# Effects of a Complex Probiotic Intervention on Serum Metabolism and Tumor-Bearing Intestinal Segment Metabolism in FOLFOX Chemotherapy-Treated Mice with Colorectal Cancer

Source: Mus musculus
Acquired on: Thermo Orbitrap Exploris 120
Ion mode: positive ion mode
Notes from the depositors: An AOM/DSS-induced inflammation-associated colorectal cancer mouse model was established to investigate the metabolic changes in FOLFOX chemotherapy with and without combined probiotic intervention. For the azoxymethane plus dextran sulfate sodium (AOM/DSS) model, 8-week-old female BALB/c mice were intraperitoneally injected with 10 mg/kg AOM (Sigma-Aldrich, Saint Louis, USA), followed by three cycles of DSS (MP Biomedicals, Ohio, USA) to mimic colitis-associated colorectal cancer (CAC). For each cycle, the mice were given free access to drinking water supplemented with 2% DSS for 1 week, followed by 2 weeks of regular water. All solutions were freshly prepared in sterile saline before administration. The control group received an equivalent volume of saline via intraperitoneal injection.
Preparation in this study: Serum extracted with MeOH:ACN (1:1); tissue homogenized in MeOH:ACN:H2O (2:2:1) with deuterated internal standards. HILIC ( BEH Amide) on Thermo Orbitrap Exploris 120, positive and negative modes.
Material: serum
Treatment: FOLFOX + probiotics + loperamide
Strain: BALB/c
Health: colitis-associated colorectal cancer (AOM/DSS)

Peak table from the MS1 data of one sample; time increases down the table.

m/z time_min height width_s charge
441.049 0.93 5.2e5 5 -
146.980 0.93 3.6e5 27 -
822.538 0.93 3.0e5 16 -
300.253 0.93 2.6e5 5 -
341.073 0.93 2.3e5 3 -
189.066 0.93 2.1e5 28 -
274.958 0.93 2.1e5 5 -
472.997 0.93 1.8e5 5 -
143.082 0.93 1.5e5 20 -
287.078 0.93 1.2e5 24 -
204.077 0.93 1.2e5 25 -
243.010 0.93 1.2e5 4 -
700.572 0.93 9.1e4 3 -
636.315 0.93 8.8e4 16 -
978.594 0.93 8.4e4 3 -
849.622 0.93 8.0e4 15 -
95.060 0.93 7.2e4 12 -
585.477 0.93 7.1e4 13 -
130.159 0.94 1.2e6 5 -
222.058 0.94 2.4e5 7 -
852.644 0.94 1.1e5 15 -
353.231 0.94 9.0e4 9 -
615.488 0.94 8.3e4 17 -
139.988 0.94 8.2e4 5 -
531.270 0.95 2.0e5 10 -
512.415 0.95 9.4e4 17 -
430.377 0.95 8.4e4 13 -
467.277 0.95 7.4e4 5 -
309.123 0.95 7.2e4 14 -
786.638 0.96 3.2e5 9 -
90.055 0.96 3.2e5 29 -
132.102 0.96 3.0e5 33 -
309.095 0.96 2.7e5 5 -
148.060 0.96 2.5e5 32 -
482.405 0.96 2.1e5 44 -
325.069 0.96 1.8e5 4 -
596.416 0.96 1.5e5 16 -
246.134 0.96 1.2e5 7 -
520.509 0.96 1.1e5 12 -
292.158 0.96 8.6e4 9 -
172.153 0.96 8.0e4 11 -
88.076 0.97 1.6e6 31 1
283.104 0.97 8.1e5 6 1
321.060 0.97 6.2e5 7 1
85.028 0.97 2.9e5 34 -
97.040 0.97 2.6e5 30 -
851.640 0.97 2.0e5 20 -
107.049 0.97 1.9e5 5 -
650.440 0.97 1.1e5 19 -
206.066 0.97 1.1e5 13 -
175.985 0.97 1.1e5 11 -
133.079 0.97 9.0e4 16 -
905.592 0.97 8.6e4 13 -
106.032 0.97 8.3e4 10 -
114.055 0.97 7.5e4 11 -
123.055 0.97 6.8e4 10 -
541.450 0.97 6.3e4 7 -
151.061 0.98 1.2e6 5 -
138.055 0.98 7.9e5 5 -
144.982 0.98 7.8e5 27 -
140.002 0.98 7.6e5 22 -
186.076 0.98 6.1e5 5 -
218.212 0.98 5.9e5 5 -
305.086 0.98 4.0e5 6 -
228.196 0.98 1.4e5 28 -
144.066 0.98 1.2e5 11 -
226.069 0.98 1.2e5 4 -
545.036 0.98 1.1e5 8 -
644.495 0.98 1.1e5 22 -
96.044 0.98 1.1e5 11 -
312.254 0.98 6.8e4 6 -
543.038 0.99 1.9e5 14 -
283.094 0.99 1.7e5 10 -
453.344 0.99 1.4e5 10 -
184.003 0.99 1.3e5 17 -
431.266 0.99 1.3e5 7 -
195.123 0.99 8.3e4 11 -
120.081 0.99 5.9e4 6 -
181.028 1.01 4.1e5 20 -
98.975 1.01 1.4e5 21 -
103.039 1.01 1.2e5 25 -
286.238 1.01 9.6e4 6 -
538.484 1.01 8.0e4 7 -
156.138 1.01 7.7e4 10 -
700.573 1.01 7.4e4 6 -
98.060 1.01 7.1e4 3 -
759.223 1.02 1.1e5 9 -
867.542 1.02 8.7e4 11 -
670.579 1.02 7.1e4 5 -
140.118 1.03 4.4e5 37 -
158.013 1.03 2.6e5 21 -
100.076 1.03 2.3e5 40 -
88.051 1.03 1.2e5 19 -
157.975 1.03 1.2e5 10 -
596.343 1.03 1.0e5 11 -
127.039 1.03 9.6e4 7 -
517.205 1.03 8.8e4 3 -
88.112 1.03 8.0e4 11 -
146.081 1.03 7.6e4 7 -
166.050 1.03 6.9e4 6 -
364.142 1.03 6.8e4 3 -
141.102 1.03 6.8e4 4 -
166.061 1.03 6.4e4 6 -
176.070 1.04 1.3e6 5 1
206.046 1.04 3.6e5 6 -
233.092 1.04 2.7e5 27 -
87.055 1.04 2.7e5 33 -
257.090 1.04 2.2e5 7 -
375.130 1.04 1.9e5 7 -
206.081 1.04 1.7e5 5 -
273.064 1.04 1.6e5 6 -
339.134 1.04 1.1e5 12 -
217.097 1.04 9.4e4 3 -
687.203 1.04 8.0e4 13 -
184.064 1.05 2.7e6 6 1
199.001 1.05 5.3e5 28 -
512.468 1.05 4.6e5 13 1
222.020 1.05 4.4e5 6 -
162.066 1.05 3.1e5 28 -
107.967 1.05 1.3e5 9 -
234.101 1.05 1.1e5 3 -
757.590 1.05 7.6e4 10 -
183.062 1.05 7.1e4 6 -
280.163 1.05 7.1e4 6 -
227.163 1.05 7.0e4 6 -
199.999 1.06 3.4e5 12 -
165.051 1.06 2.5e5 19 -
200.997 1.06 2.1e5 15 -
104.992 1.06 7.6e4 11 -
277.068 1.07 2.4e5 5 -
252.003 1.07 2.0e5 5 -
158.973 1.07 1.9e5 11 -
139.915 1.07 1.7e5 16 -
293.030 1.07 1.5e5 5 -
123.941 1.07 1.0e5 7 -
256.264 1.07 6.7e4 7 -
160.060 1.08 3.0e5 28 -
127.098 1.08 2.2e5 21 -
142.035 1.08 1.1e5 17 -
176.983 1.08 9.0e4 8 -
496.339 1.08 8.2e4 6 -
142.050 1.08 7.9e4 5 -
459.165 1.08 7.0e4 5 -
483.408 1.08 6.7e4 4 -
161.071 1.08 6.6e4 7 -
249.028 1.09 4.4e5 5 -
831.695 1.09 1.1e5 9 -
293.042 1.09 9.3e4 4 -
750.539 1.09 9.0e4 9 -
391.285 1.09 8.4e4 13 -
136.062 1.11 5.1e5 7 -
776.558 1.11 2.0e5 11 -
375.037 1.11 1.8e5 3 -
478.293 1.11 7.6e4 4 -
554.324 1.12 5.2e5 9 1
829.619 1.12 4.7e5 6 1
510.356 1.12 4.2e5 11 1
409.199 1.12 2.9e5 5 -
845.593 1.12 2.7e5 5 1
307.108 1.12 2.4e5 28 -
331.205 1.12 2.2e5 8 -
393.225 1.12 2.0e5 6 -
843.579 1.12 2.0e5 6 1
847.607 1.12 1.7e5 5 1
530.324 1.12 1.2e5 6 -
855.635 1.12 1.2e5 5 -
74.099 1.12 1.1e5 11 -
257.067 1.12 1.1e5 21 -
364.142 1.12 9.2e4 5 -
302.087 1.12 8.6e4 7 -
140.082 1.12 6.7e4 7 -
324.059 1.13 2.0e6 3 -
308.085 1.13 1.1e6 3 -
416.301 1.13 3.8e5 3 -
96.922 1.13 2.7e5 11 -
510.452 1.13 2.6e5 11 -
827.607 1.13 2.6e5 7 1
243.098 1.13 2.6e5 6 -
169.061 1.13 2.3e5 38 -
325.017 1.13 2.0e5 3 -
337.143 1.13 1.9e5 29 -
231.088 1.13 1.4e5 19 -
508.340 1.13 1.1e5 6 -
204.086 1.13 8.3e4 6 -
743.574 1.13 8.3e4 7 -
267.059 1.14 7.7e5 3 -
335.222 1.14 3.7e5 7 1
340.991 1.14 3.0e5 3 -
283.033 1.14 2.0e5 3 -
165.066 1.14 1.9e5 13 -
186.066 1.14 1.8e5 28 -
114.893 1.14 1.5e5 5 -
484.436 1.14 1.4e5 9 -
757.623 1.14 1.1e5 13 -
89.626 1.14 8.1e4 4 -
407.229 1.14 7.5e4 3 -
777.590 1.15 2.5e6 17 1
112.051 1.15 1.0e6 5 -
363.217 1.15 5.2e5 6 1
220.108 1.15 3.0e5 38 -
